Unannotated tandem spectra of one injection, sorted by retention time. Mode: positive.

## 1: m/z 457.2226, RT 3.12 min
strong (>30%): 351.194 379.195 397.202 457.223
medium (5-30%): 95.048 177.128 245.115 265.159 337.182 369.206 380.188 398.197 401.297 439.211

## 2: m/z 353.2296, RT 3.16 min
strong (>30%): 353.229
medium (5-30%): 100.113 113.060 133.096 149.059 159.117 168.129 169.106 261.170 285.094 290.047 300.101 304.131 327.001

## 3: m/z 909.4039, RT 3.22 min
strong (>30%): 455.207
medium (5-30%): 95.048 185.094 197.096 199.112 235.111 245.116 247.097 413.192 437.195 456.209
weak (<5%): 353.175 395.186 457.212

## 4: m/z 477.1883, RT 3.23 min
strong (>30%): 477.191
medium (5-30%): 86.095 107.054 123.054 152.063 156.083 158.056 215.159 219.066 264.076 289.139 301.080 457.207 474.396

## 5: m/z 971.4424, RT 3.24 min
strong (>30%): 517.243
medium (5-30%): 185.095 199.113 223.112 245.116 351.193 397.202 415.209 439.211 455.205 457.221 499.229 518.247 519.254

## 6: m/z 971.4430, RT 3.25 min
strong (>30%): 517.242
medium (5-30%): 171.116 185.095 223.113 245.117 343.158 351.199 397.202 421.202 439.207 455.210 457.216 518.246 519.255

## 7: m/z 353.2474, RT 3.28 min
strong (>30%): 145.102 161.134 183.115 297.185 335.239 353.247
medium (5-30%): 155.082 157.103 199.147 209.134 227.149 245.150 253.161 271.161

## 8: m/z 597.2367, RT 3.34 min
strong (>30%): 597.238
medium (5-30%): 84.044 125.096 225.050 250.105 301.084 306.132 373.219 428.977 453.201 456.724 492.128 527.172 575.237

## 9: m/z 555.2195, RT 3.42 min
strong (>30%): 395.219 413.234 529.221 555.216
medium (5-30%): 121.099 200.848 431.252 432.258 493.193 499.217 511.199 512.206 530.216 547.236

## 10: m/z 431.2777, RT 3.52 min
strong (>30%): 431.275
medium (5-30%): 81.068 99.984 128.062 137.043 165.093 179.107 229.191 313.137 322.154 355.275 384.088 400.228 402.163

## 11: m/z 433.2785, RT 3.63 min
strong (>30%): 137.044
medium (5-30%): 119.036 121.040 138.043 197.117 208.178 223.073 227.064 335.302 398.281 413.235 415.284 431.276 433.282

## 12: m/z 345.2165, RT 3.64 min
strong (>30%): 184.073 345.220
medium (5-30%): 77.005 146.061 147.057 154.966 161.071 175.083 185.072 188.033 193.053 212.100 244.083 285.200

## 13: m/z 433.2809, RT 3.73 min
strong (>30%): 137.044 415.270
medium (5-30%): 121.100 319.230 387.162 401.252 407.713 413.308 414.311 416.269 416.309 433.278
weak (<5%): 138.041 321.235

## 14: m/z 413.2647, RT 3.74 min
strong (>30%): 413.267
medium (5-30%): 84.044 197.092 206.129 253.208 409.018 410.757 411.499
weak (<5%): 95.076 267.022 281.141 309.953 334.256 364.880

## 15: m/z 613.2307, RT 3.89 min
strong (>30%): 613.233
medium (5-30%): 121.103 224.051 240.173 381.268 462.135 463.149 478.201 481.150 512.241 570.177 571.188 572.176 611.721

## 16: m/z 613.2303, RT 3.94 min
strong (>30%): 613.235
medium (5-30%): 110.066 182.013 236.057 283.059 307.138 359.054 388.123 424.111 462.134 463.135 471.137 472.119 528.977

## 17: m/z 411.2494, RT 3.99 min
strong (>30%): 411.253
medium (5-30%): 115.046 131.086 141.068 144.011 171.033 204.006 237.018 238.106 254.077 292.902 339.211 347.182 383.191

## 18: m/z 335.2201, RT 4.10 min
strong (>30%): 335.223
medium (5-30%): 150.081 157.095 165.089 175.110 175.140 179.027 185.984 235.078 268.072 320.234 320.701 321.313

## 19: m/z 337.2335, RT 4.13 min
strong (>30%): 337.234
medium (5-30%): 86.096 187.063 223.221 289.983 294.089 317.139 319.221 335.216
weak (<5%): 197.984

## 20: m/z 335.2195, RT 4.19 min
strong (>30%): 335.221
medium (5-30%): 154.122 171.114 176.071 196.984 234.920 252.061 297.132 314.200 333.194

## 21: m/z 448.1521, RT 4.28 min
strong (>30%): 123.022
medium (5-30%): 80.050 110.063 120.045 136.039 137.041 213.065 214.072 241.067 269.058 295.110 320.110 360.108 361.106

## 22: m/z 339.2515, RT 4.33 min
strong (>30%): 337.100 339.253
medium (5-30%): 115.083 143.034 162.138 196.027 234.073 258.106 270.171 284.165 304.089 307.105 316.101 337.282

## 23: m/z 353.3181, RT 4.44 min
strong (>30%): 335.306 353.318
medium (5-30%): 85.000 108.068 137.130 138.078 140.067 238.093 291.278 292.283 305.292 306.304 323.873 336.305

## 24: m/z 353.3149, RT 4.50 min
strong (>30%): 335.306 353.317
medium (5-30%): 307.312 336.308
weak (<5%): 123.091 236.223

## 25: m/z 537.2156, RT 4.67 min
strong (>30%): 494.162 537.216
medium (5-30%): 393.104 402.115 403.118 407.125 495.160
weak (<5%): 111.042 165.061 294.873 373.113 435.142 467.001 496.150

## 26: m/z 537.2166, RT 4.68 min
strong (>30%): 494.163 537.217
medium (5-30%): 189.069 337.079 402.116 407.115 417.169 418.189 421.123 422.129 437.135 449.184 495.160 535.204

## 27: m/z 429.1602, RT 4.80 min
strong (>30%): 123.023 183.060 185.074 196.074 251.108 264.121 294.128 320.107 429.162
medium (5-30%): 165.066 210.064 248.084 266.136 338.123

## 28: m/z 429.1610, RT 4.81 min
strong (>30%): 123.024 165.070 185.076 251.108 264.119 294.126 320.112 429.161
medium (5-30%): 108.043 183.059 248.090 250.103 265.123 338.119

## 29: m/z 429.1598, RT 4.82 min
strong (>30%): 123.021 165.069 185.075 264.116 294.131 429.160
medium (5-30%): 183.062 196.072 197.077 248.084 320.106 326.270 338.116 411.151

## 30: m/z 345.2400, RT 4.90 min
strong (>30%): 345.241
medium (5-30%): 80.946 95.085 130.065 142.980 171.074 197.079 212.237 310.320 327.234
weak (<5%): 169.117 343.190 343.222 343.308

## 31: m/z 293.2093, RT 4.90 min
strong (>30%): 293.211
medium (5-30%): 79.053 91.052 97.111 175.075 175.121 232.125 241.066 263.079 277.213
weak (<5%): 291.183

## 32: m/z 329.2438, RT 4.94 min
strong (>30%): 329.247
medium (5-30%): 95.090 105.070 117.070 121.102 149.058 149.132 156.073 163.143 180.087 269.241 272.243 310.322
weak (<5%): 169.101

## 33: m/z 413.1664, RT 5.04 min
strong (>30%): 294.128 413.167
medium (5-30%): 120.045 123.023 165.069 185.074 250.105 251.107 264.119 266.134 274.123 320.108 338.120 339.121

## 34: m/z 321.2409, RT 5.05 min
strong (>30%): 321.241
medium (5-30%): 98.075 98.105 121.108 161.130 161.154 189.103 193.157 221.223 276.179 288.120 290.106 305.177 319.217

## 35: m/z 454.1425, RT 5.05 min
strong (>30%): 454.142
medium (5-30%): 87.044 182.059 193.964 214.081 215.091 263.046 311.323 312.060 331.156 338.100 339.239 363.334 411.103

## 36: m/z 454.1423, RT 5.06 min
strong (>30%): 214.082 454.148
medium (5-30%): 97.064 160.145 172.020 173.094 183.043 242.076 283.116 308.054 332.087 333.220 365.184 445.397

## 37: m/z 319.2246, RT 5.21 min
strong (>30%): 319.226
medium (5-30%): 83.087 85.083 105.070 107.056 149.952 159.119 164.075 185.137 191.096 241.072 275.158 279.188 284.249

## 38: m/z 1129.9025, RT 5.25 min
strong (>30%): 359.296
medium (5-30%): 149.135 177.164 209.161 237.182 323.275 341.282 360.298 753.606
weak (<5%): 151.107 161.134 173.131 203.179 217.195

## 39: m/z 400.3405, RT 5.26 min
strong (>30%): 85.026 400.344
medium (5-30%): 81.065 95.084 105.068 119.082 131.079 135.116 195.141 196.152 323.276 325.282 359.295 360.296

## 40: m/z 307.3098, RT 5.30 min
strong (>30%): 307.311
medium (5-30%): 110.081 123.090
weak (<5%): 112.032 118.921 171.088 176.151 229.979 262.995 286.100 292.266

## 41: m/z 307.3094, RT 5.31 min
strong (>30%): 307.311
medium (5-30%): 284.048
weak (<5%): 81.072 109.099 110.078 123.093 124.095 151.073 193.165 258.833 286.174 305.231

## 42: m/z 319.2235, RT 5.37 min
strong (>30%): 319.224
medium (5-30%): 317.207
weak (<5%): 84.080 140.065 163.165 164.102 178.953 194.077 226.129 271.203 294.193 299.151 303.240 304.961

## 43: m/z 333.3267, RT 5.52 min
strong (>30%): 333.328
medium (5-30%): 109.096 110.083 123.092 137.105 149.056 179.155 180.166 202.113 234.194 249.964 275.051 308.202 317.254

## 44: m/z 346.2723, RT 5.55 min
strong (>30%): 346.273
medium (5-30%): 82.072 93.068 143.138 173.127
weak (<5%): 97.101 99.042 139.108 144.145 149.063 168.963 205.127 255.119 293.188

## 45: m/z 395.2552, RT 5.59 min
strong (>30%): 395.257
medium (5-30%): 393.350
weak (<5%): 169.050 191.002 219.208 233.231 245.060 251.179 269.105 276.212 281.184 331.206 358.250 365.324

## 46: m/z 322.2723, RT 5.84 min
strong (>30%): 322.273
medium (5-30%): 120.081 137.107 246.037
weak (<5%): 123.058

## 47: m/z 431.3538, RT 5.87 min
strong (>30%): 151.074 431.350
medium (5-30%): 191.104 221.118 413.353
weak (<5%): 111.086 123.117 152.078 153.071 165.094 177.090 203.106 231.137 429.341

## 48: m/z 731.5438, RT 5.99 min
strong (>30%): 377.266
medium (5-30%): 337.205 374.258 378.271
weak (<5%): 149.010 149.133 374.763 379.269

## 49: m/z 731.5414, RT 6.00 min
strong (>30%): 374.259 377.267
medium (5-30%): 337.207 374.758 378.270
weak (<5%): 376.253 379.277

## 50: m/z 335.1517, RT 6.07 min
strong (>30%): 93.069 137.106 140.982 156.022 166.995 176.987 189.007 191.017 199.005 213.000 214.050 241.054 257.105 313.295

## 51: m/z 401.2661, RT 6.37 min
strong (>30%): 401.267
medium (5-30%): 85.055 95.084 106.074 121.059 125.025 133.083 135.115 138.032 222.094 239.110 320.094 353.197 357.213

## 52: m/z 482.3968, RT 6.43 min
strong (>30%): 464.388 482.400
medium (5-30%): 282.222 308.240 336.236 436.391 465.389
weak (<5%): 123.096 159.104 280.201 310.220 435.383 464.440 466.396

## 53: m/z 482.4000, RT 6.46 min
strong (>30%): 464.390 482.398
medium (5-30%): 310.219 336.233 435.383 436.395 465.390 466.399
weak (<5%): 119.074 207.118 282.223 308.248 351.299 420.359

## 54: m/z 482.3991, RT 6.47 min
strong (>30%): 464.388 465.389 482.400
medium (5-30%): 310.217 336.229 435.388 436.392
weak (<5%): 119.071 146.095 158.092 188.100 282.220 311.222 466.399

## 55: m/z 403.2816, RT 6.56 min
strong (>30%): 171.135 403.276
medium (5-30%): 104.045 116.960 123.059 125.018 401.272
weak (<5%): 128.056 166.982 369.168 401.455

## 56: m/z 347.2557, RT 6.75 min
strong (>30%): 347.256
medium (5-30%): 87.006 176.971 181.053 250.067 280.889 299.896 307.269 332.288 343.888 344.746 345.207

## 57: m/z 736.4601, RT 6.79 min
strong (>30%): 165.089 308.090
medium (5-30%): 76.019 162.020 166.097 179.050 233.064 291.064 309.101 310.089
weak (<5%): 77.012 117.068 138.103 177.092

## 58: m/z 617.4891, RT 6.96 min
strong (>30%): 386.380 617.489
medium (5-30%): 387.384 527.459
weak (<5%): 196.102 204.086 231.135 232.119 369.351 440.396 481.458 488.412 500.410 528.461

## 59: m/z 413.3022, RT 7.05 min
strong (>30%): 413.303
medium (5-30%): 307.144 411.285
weak (<5%): 81.067 123.112 146.100 151.078 243.165 263.126 286.139 311.244 317.070 318.803 340.170

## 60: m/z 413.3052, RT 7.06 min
strong (>30%): 413.302
medium (5-30%): 113.064 121.059 123.077 124.112 158.087 165.165 187.153 221.200 241.191 244.092 311.229 335.290 393.382

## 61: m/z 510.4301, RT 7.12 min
strong (>30%): 492.421 493.424 510.432
medium (5-30%): 310.212
weak (<5%): 119.069 176.143 283.224 308.228 336.229 378.310 420.359 447.379 464.421 494.423

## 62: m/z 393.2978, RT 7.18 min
strong (>30%): 393.295
medium (5-30%): 191.010 305.222 309.130 311.168 312.110 391.093

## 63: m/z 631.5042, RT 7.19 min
strong (>30%): 386.379 631.505
medium (5-30%): 246.135 387.379 488.411 541.475 542.474
weak (<5%): 135.115 182.118 200.133 228.125 440.395 489.419 495.459

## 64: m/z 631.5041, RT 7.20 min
strong (>30%): 386.377 631.503
medium (5-30%): 387.380 541.471 542.471
weak (<5%): 197.128 200.126 228.123 245.150 246.132 410.376 488.408 495.463 500.413

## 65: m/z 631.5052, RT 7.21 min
strong (>30%): 386.377 631.504
medium (5-30%): 387.380 541.472 542.475
weak (<5%): 125.106 200.127 228.125 246.132 388.384 410.375 488.409 495.466 500.408

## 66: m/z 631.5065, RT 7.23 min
strong (>30%): 386.378 541.475 631.505
medium (5-30%): 200.128 246.133 387.381 488.406 500.414 542.473
weak (<5%): 121.103 189.163 400.388 410.377 495.461

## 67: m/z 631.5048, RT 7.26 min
strong (>30%): 386.378 541.472 631.505
medium (5-30%): 161.132 182.117 200.127 228.125 246.134 387.382 440.388 488.397 500.404 542.478
weak (<5%): 489.410

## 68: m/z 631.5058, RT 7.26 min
strong (>30%): 386.377 541.472 631.505
medium (5-30%): 182.124 200.125 202.161 246.130 387.381 400.392 488.409 500.401 542.478
weak (<5%): 81.070 388.383

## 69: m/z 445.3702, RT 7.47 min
strong (>30%): 165.092 427.356 428.367
medium (5-30%): 123.076 136.087 149.092 162.066 166.091 189.089 191.110 203.109 205.121 205.158 429.374

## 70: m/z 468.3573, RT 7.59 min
strong (>30%): 465.365 468.358
medium (5-30%): 168.114 207.095 227.231 337.258 466.388 466.428
weak (<5%): 122.094 175.087 219.101 230.089 305.272 323.199

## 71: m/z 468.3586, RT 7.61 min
strong (>30%): 468.359
medium (5-30%): 81.072 135.118 158.102 190.096 209.119 259.236 277.075 291.157 305.273 311.252 465.367 465.415 466.343

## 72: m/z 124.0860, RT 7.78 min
strong (>30%): 124.086
medium (5-30%): 84.060

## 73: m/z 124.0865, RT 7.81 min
strong (>30%): 124.085
medium (5-30%): 124.041
weak (<5%): 123.088

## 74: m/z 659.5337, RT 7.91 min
strong (>30%): 414.410 569.503 659.542
medium (5-30%): 200.128 246.131 415.405 516.445 528.443 570.513
weak (<5%): 189.166 432.358 468.421 517.453 571.521

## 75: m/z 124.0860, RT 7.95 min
strong (>30%): 124.086
medium (5-30%): 123.091 124.036
weak (<5%): 123.074 123.962

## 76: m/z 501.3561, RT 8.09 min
strong (>30%): 375.288 501.357
medium (5-30%): 85.098 137.059 150.027 157.091 166.102 368.313 370.222 376.283 386.369 418.275 484.413 499.426

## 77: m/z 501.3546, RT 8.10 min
strong (>30%): 375.287 501.356
medium (5-30%): 376.290 499.415
weak (<5%): 91.049 95.082 136.115 151.133 165.088 193.136 206.130 299.259 324.338 498.445

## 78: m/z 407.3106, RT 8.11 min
strong (>30%): 407.313
medium (5-30%): 87.979 107.084 111.094 145.043 145.105 188.978 220.101 237.148 245.232 308.332 334.274 342.085 405.281

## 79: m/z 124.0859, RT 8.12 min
strong (>30%): 124.085
medium (5-30%): 83.059 84.057 107.059

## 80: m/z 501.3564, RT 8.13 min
strong (>30%): 375.288 501.353
medium (5-30%): 117.057 121.097 128.044 137.058 143.105 149.134 161.131 195.111 265.101 347.268 424.391 499.474

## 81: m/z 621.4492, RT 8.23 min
strong (>30%): 621.449
medium (5-30%): 341.209
weak (<5%): 102.086 160.107 264.268 342.213 349.362 618.485 618.545 618.592 619.273 619.425 619.485 619.532

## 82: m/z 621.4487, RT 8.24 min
strong (>30%): 621.449
medium (5-30%): 341.210 342.212
weak (<5%): 264.268 619.428 619.470

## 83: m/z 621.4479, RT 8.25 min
strong (>30%): 621.448
medium (5-30%): 341.206
weak (<5%): 123.043 131.057 175.147 190.939 232.923 246.926 264.268 342.210 604.598 605.603 618.510 619.433

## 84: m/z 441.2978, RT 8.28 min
strong (>30%): 441.304
medium (5-30%): 123.091 125.020 229.203 264.265 265.115 339.170 395.224 401.362 405.362 417.381 421.381 439.237 439.312

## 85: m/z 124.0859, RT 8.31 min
strong (>30%): 124.086
medium (5-30%): 123.965 124.039
weak (<5%): 123.091

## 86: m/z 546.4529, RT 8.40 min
strong (>30%): 546.451
medium (5-30%): 107.087 122.101 130.050 176.156 189.163 190.167 264.120 306.249 414.415 415.422 466.405 526.427 544.433

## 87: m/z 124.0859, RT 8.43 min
strong (>30%): 124.086
weak (<5%): 83.055 107.061

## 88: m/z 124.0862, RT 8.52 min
strong (>30%): 124.086
medium (5-30%): 96.042

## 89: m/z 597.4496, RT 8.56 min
strong (>30%): 597.449
medium (5-30%): 341.209
weak (<5%): 167.119 190.904 223.179 315.203 323.346 337.204 342.210 401.085 405.224 594.504 595.436 595.558

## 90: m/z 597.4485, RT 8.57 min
strong (>30%): 597.449
medium (5-30%): 277.210 341.209 342.217
weak (<5%): 120.043 140.951 160.951 171.121 183.119 203.184 234.133 341.811 536.534 595.441

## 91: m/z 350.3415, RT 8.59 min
strong (>30%): 350.340
medium (5-30%): 87.082 114.090 166.160 168.046 304.241 311.107 315.803 322.354 348.210 348.330
weak (<5%): 332.323

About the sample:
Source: Homo sapiens
Acquired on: maXis
Material: feces
Extract: methanol-water (1:1)
Clinical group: healthy
Method: reverse phase C18, ESI positive, maXis II
Data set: twin study
Tags: fecal, NAFLD, twins
